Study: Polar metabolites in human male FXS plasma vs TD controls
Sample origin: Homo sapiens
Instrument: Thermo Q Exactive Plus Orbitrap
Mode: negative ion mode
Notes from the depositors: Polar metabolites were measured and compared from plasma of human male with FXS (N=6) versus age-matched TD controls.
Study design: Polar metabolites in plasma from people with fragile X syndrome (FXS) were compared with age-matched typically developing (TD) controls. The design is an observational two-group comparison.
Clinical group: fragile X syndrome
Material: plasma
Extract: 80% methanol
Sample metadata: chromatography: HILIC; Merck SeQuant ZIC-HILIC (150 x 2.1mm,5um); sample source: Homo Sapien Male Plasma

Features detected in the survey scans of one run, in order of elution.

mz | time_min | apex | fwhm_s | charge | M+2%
347.003 | 8.91 | 1.5e5 | 11 | - | -
408.899 | 8.91 | 1.3e5 | 17 | - | -
388.892 | 8.91 | 9.0e4 | 19 | - | -
225.027 | 8.91 | 9.0e4 | 10 | - | -
312.172 | 8.91 | 1.6e5 | 24 | - | -
396.865 | 8.91 | 1.2e5 | 15 | 1 | -
499.150 | 8.91 | 7.5e4 | 23 | - | -
94.976 | 8.93 | 2.3e5 | 12 | - | -
147.040 | 8.93 | 8.5e4 | 12 | - | -
167.057 | 8.93 | 7.2e4 | 7 | - | -
319.078 | 8.94 | 8.9e4 | 10 | 1 | -
562.857 | 8.94 | 7.2e4 | 17 | 1 | -
133.051 | 8.95 | 6.7e5 | 7 | - | -
92.024 | 8.95 | 6.4e5 | 10 | - | -
77.968 | 8.95 | 5.4e5 | 109 | - | -
110.035 | 8.95 | 2.7e5 | 9 | - | -
95.024 | 8.95 | 2.4e5 | 25 | - | -
94.977 | 8.95 | 2.0e5 | 6 | - | -
173.082 | 8.95 | 2.0e5 | 9 | - | -
97.039 | 8.95 | 1.8e5 | 12 | - | -
158.046 | 8.95 | 1.7e5 | 7 | - | -
188.057 | 8.95 | 1.7e5 | 6 | - | -
288.909 | 8.95 | 1.5e5 | 14 | - | -
161.082 | 8.95 | 1.5e5 | 6 | - | -
209.934 | 8.95 | 1.3e5 | 17 | - | -
123.019 | 8.95 | 1.3e5 | 9 | - | -
152.045 | 8.95 | 1.2e5 | 7 | - | -
111.055 | 8.95 | 1.0e5 | 12 | - | -
94.949 | 8.95 | 9.1e4 | 36 | - | -
176.082 | 8.95 | 7.6e4 | 7 | - | -
165.077 | 8.95 | 6.8e4 | 9 | - | -
287.912 | 8.95 | 6.6e4 | 13 | 1 | -
411.090 | 8.96 | 9.7e4 | 19 | 1 | -
171.067 | 8.98 | 8.0e5 | 7 | - | -
157.051 | 8.98 | 7.6e5 | 7 | - | -
130.040 | 8.98 | 7.4e5 | 7 | - | -
134.035 | 8.98 | 7.2e5 | 7 | - | -
136.050 | 8.98 | 6.7e5 | 7 | - | -
120.056 | 8.98 | 6.2e5 | 10 | - | -
105.045 | 8.98 | 5.8e5 | 7 | - | -
